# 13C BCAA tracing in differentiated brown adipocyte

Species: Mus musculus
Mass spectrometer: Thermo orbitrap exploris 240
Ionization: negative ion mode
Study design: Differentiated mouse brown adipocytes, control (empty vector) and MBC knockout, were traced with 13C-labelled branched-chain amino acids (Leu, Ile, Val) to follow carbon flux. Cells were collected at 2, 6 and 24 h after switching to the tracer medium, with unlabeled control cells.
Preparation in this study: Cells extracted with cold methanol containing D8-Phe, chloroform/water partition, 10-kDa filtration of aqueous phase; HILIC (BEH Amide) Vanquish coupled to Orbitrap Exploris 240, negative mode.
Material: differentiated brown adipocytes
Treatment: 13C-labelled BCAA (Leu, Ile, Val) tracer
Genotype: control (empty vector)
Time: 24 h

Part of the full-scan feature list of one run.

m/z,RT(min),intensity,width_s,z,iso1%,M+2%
258.9211,10.50,3.3e5,39,-,-,-
198.9543,10.50,1.3e5,42,-,-,-
330.9191,10.51,1.6e5,41,1,26,48
257.9248,10.51,9.5e4,38,-,-,-
222.9907,10.51,8.6e4,28,-,-,-
91.0401,10.52,9.3e5,9,1,4,-
300.9681,10.52,4.0e5,39,-,-,-
71.0139,10.52,1.0e5,31,-,-,-
299.9718,10.52,9.7e4,41,-,-,-
174.9547,10.54,2.3e5,7,-,-,-
179.0381,10.55,3.3e5,6,-,-,-
182.9886,10.55,1.9e5,17,-,-,-
76.9700,10.56,1.0e6,9,-,-,-
179.9890,10.56,5.5e5,10,1,6,-
154.9474,10.56,5.0e5,7,-,-,-
117.9287,10.56,1.5e5,8,-,-,-
91.0401,10.61,8.0e5,24,-,-,-
154.9474,10.61,5.3e5,8,-,-,-
96.9774,10.62,4.9e5,11,-,-,-
179.0381,10.62,3.4e5,20,-,-,-
96.9698,10.66,4.5e5,12,-,-,-
121.0295,10.67,3.5e5,24,-,-,-
159.0095,10.67,1.6e5,16,-,-,-
137.9406,10.69,8.2e5,28,1,3,-
182.9886,10.69,2.6e5,25,-,-,-
96.9698,10.70,5.6e5,12,-,-,-
96.9774,10.70,4.7e5,8,-,-,-
85.0295,10.73,2.6e5,36,-,-,-
98.9668,10.73,1.9e5,42,-,-,-
76.9700,10.77,1.1e6,11,-,-,-
96.9774,10.82,5.1e5,4,-,-,-
174.9551,10.85,2.2e5,3,-,-,-
159.0094,10.87,1.9e5,10,-,-,-
154.9474,10.91,5.6e5,14,-,-,-
96.9774,10.96,5.5e5,6,-,-,-
137.9406,10.96,5.4e5,20,-,-,-
159.0095,10.96,2.0e5,5,-,-,-
241.1195,10.99,7.6e4,62,-,-,-
182.9886,11.02,2.3e5,4,-,-,-
134.9732,11.03,2.2e5,29,-,-,-
76.9700,11.04,1.2e6,39,-,-,-
146.9660,11.08,7.4e5,16,-,-,-
96.9774,11.08,4.9e5,42,-,-,-
85.0295,11.10,2.6e5,36,-,-,-
156.0014,11.11,2.1e5,40,-,-,-
73.0295,11.14,3.8e5,19,-,-,-
146.9660,11.15,7.8e5,5,-,-,-
134.9732,11.18,2.7e5,9,-,-,-
154.9474,11.19,6.4e5,20,-,-,-
179.0381,11.19,4.0e5,5,-,-,-
159.0095,11.19,2.5e5,15,-,-,-
146.9660,11.22,8.6e5,4,-,-,-
182.9886,11.23,2.6e5,11,-,-,-
156.0014,11.25,2.2e5,14,-,-,-
117.9287,11.28,1.9e5,47,-,-,-
159.0095,11.32,2.7e5,7,-,-,-
134.9732,11.36,3.1e5,11,-,-,-
89.0244,11.37,1.0e6,28,-,-,-
159.0095,11.37,2.4e5,4,-,-,-
176.9837,11.39,2.3e5,50,-,-,-
182.9886,11.41,2.9e5,13,-,-,-
73.0295,11.43,5.2e5,18,-,-,-
179.0381,11.43,3.9e5,18,-,-,-
141.0170,11.45,2.3e5,16,-,-,-
159.0095,11.45,2.1e5,7,1,9,-
117.9287,11.48,2.1e5,5,-,-,-
182.9886,11.49,3.1e5,6,-,-,-
121.0301,11.51,2.4e5,6,-,-,-
179.0381,11.55,3.7e5,4,-,-,-
141.0170,11.58,2.4e5,12,-,-,-
146.9660,11.60,1.1e6,25,-,-,-
174.9550,11.66,2.9e5,6,-,-,-
117.9287,11.66,2.3e5,12,-,-,-
159.0095,11.70,2.3e5,11,-,-,-
151.0612,11.76,3.0e5,5,-,-,-
117.9287,11.78,2.4e5,7,-,-,-
73.0295,11.80,1.1e6,19,-,-,-
182.9886,11.80,3.2e5,21,-,-,-
135.0452,11.82,1.5e5,26,-,-,-
179.0381,11.85,3.6e5,7,-,-,-
151.0612,11.86,2.9e5,7,-,-,-
135.0452,11.89,1.4e5,4,-,-,-
